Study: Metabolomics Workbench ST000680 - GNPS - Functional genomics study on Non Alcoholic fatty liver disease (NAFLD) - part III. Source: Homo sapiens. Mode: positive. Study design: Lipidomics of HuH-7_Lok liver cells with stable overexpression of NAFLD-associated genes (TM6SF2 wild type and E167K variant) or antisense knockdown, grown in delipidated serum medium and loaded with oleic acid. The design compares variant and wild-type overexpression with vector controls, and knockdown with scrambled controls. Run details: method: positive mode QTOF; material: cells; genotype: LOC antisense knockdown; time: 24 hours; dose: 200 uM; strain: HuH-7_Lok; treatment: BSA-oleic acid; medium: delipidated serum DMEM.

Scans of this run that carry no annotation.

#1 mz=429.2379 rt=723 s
m/z | intensity
----- | -----
88.1085 | 2
227.9960 | 4
324.9702 | 3
369.3651 | 9
371.1576 | 7
383.3316 | 16
393.9493 | 4
429.2437 | 100

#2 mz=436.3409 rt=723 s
m/z | intensity
----- | -----
88.1118 | 3
144.9989 | 5
149.0220 | 61
167.0305 | 4
167.0409 | 23
217.0617 | 13
261.0396 | 40
271.9654 | 10
279.1487 | 12
377.1288 | 59
391.2843 | 64
395.1344 | 12
419.3110 | 18
436.3436 | 100

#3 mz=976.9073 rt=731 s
m/z | intensity
----- | -----
621.5631 | 13
623.5800 | 6
649.5925 | 84
651.6099 | 5
677.6235 | 40
976.9121 | 100

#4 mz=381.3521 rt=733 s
m/z | intensity
----- | -----
102.1278 | 100
103.1307 | 44
299.2688 | 9
311.2779 | 4
381.3520 | 59

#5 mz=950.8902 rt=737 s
m/z | intensity
----- | -----
367.3383 | 5
369.3536 | 7
577.5218 | 4
603.5333 | 18
605.5453 | 11
621.5613 | 10
623.5758 | 24
627.5402 | 10
649.5908 | 100
651.5368 | 15
651.6072 | 92
933.7921 | 12
